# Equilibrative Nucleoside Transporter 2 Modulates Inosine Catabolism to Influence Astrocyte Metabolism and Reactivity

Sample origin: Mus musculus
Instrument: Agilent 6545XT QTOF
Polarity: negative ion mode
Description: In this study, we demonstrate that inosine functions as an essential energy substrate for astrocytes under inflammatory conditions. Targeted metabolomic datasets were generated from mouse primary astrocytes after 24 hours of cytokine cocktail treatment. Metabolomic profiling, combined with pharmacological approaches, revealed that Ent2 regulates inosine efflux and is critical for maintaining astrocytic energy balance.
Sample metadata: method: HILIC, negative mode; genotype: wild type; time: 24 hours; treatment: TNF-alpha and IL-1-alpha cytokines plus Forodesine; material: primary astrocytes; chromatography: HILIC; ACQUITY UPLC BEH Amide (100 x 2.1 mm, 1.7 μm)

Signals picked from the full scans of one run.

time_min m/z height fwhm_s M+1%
8.60 234.0 6.7e2 7 -
8.63 173.0 6.5e3 243 -
8.64 197.0 1.3e3 18 -
8.69 154.9 4.9e3 240 -
8.69 197.0 1.3e3 9 -
8.69 79.0 1.1e3 4 -
8.70 234.0 5.9e2 6 -
8.76 79.0 1.0e3 6 -
8.76 156.9 4.7e2 80 -
8.77 174.0 6.6e2 232 -
8.79 234.0 5.4e2 4 -
8.79 155.9 5.9e2 120 -
8.84 79.0 8.8e2 3 -
8.87 197.0 1.2e3 10 -
8.89 234.0 6.5e2 6 -
8.94 79.0 9.9e2 4 -
8.96 85.0 6.2e2 61 -
8.98 79.0 1.1e3 4 -
9.00 234.0 7.6e2 12 -
9.12 197.0 1.3e3 9 -
9.19 79.0 1.1e3 7 -
9.23 234.0 6.7e2 7 -
9.29 197.0 1.2e3 13 -
9.30 79.0 1.0e3 6 -
9.33 234.0 6.5e2 8 -
9.34 119.0 2.8e3 379 15
9.42 79.0 9.9e2 5 -
9.45 97.0 4.2e2 27 -
9.51 234.0 7.5e2 11 -
9.65 79.0 9.3e2 3 -
9.66 199.0 6.6e2 170 -
9.67 78.0 7.7e2 149 -
9.68 197.0 1.2e3 4 -
9.68 234.0 6.2e2 5 -
9.74 197.0 1.2e3 4 -
9.74 79.0 9.0e2 8 -
9.76 120.0 4.7e2 9 -
9.77 234.0 6.4e2 4 -
9.83 77.0 1.1e4 333 -
9.83 234.0 6.6e2 8 -
9.83 120.0 5.2e2 7 -
9.88 79.0 9.1e2 8 -
9.93 234.0 6.7e2 6 -
9.96 156.9 4.0e2 33 -
9.98 197.0 1.2e3 14 -
9.98 85.0 4.9e2 36 -
9.99 463.1 4.0e2 18 -
10.01 197.0 1.1e3 2 -
10.08 79.0 9.0e2 11 -
10.13 234.0 6.7e2 10 -
10.18 120.0 4.9e2 10 -
10.21 234.0 5.4e2 2 -
10.22 197.0 1.3e3 12 -
10.24 136.9 1.7e3 235 -
10.24 79.0 8.5e2 21 -
10.25 234.0 5.9e2 2 -
10.30 85.0 4.0e2 33 -
10.32 120.0 4.5e2 10 -
10.39 197.0 1.2e3 8 -
10.40 469.1 4.4e2 15 -
10.44 120.0 4.5e2 3 -
10.45 95.0 2.2e3 347 -
10.47 234.0 7.3e2 11 -
10.49 120.0 4.5e2 9 -
10.51 197.0 1.1e3 6 -
10.54 197.0 1.1e3 7 -
10.57 234.0 5.7e2 2 -
10.62 79.0 6.5e2 6 -
10.62 234.0 6.5e2 4 -
10.62 463.1 4.2e2 19 -
10.64 175.0 6.0e2 269 -
10.67 197.0 1.2e3 5 -
10.68 234.0 6.5e2 6 -
10.69 121.0 1.9e3 13 -
10.71 120.0 4.7e2 12 -
10.72 79.0 7.3e2 10 -
10.78 79.0 7.0e2 7 -
10.82 197.0 1.1e3 4 -
10.82 85.0 4.2e2 12 -
10.83 120.0 4.2e2 6 -
10.87 79.0 7.3e2 13 -
10.88 234.0 5.9e2 6 -
10.92 463.1 4.5e2 13 -
10.94 120.0 4.7e2 9 -
10.96 197.0 1.2e3 20 -
11.02 234.0 7.4e2 5 -
11.08 234.0 7.1e2 4 -
11.08 79.0 6.0e2 13 -
11.12 120.0 5.1e2 8 -
11.13 463.1 4.7e2 11 -
11.15 489.4 4.2e2 32 -
11.17 234.0 6.8e2 5 -
11.17 232.9 1.5e3 238 -
11.18 463.0 4.7e2 2 -
11.19 255.2 4.2e2 32 -
11.20 120.0 5.0e2 6 -
11.21 197.0 1.1e3 4 -
11.23 156.9 4.3e2 52 -
11.27 79.0 8.1e2 18 -
11.27 463.1 4.9e2 5 -
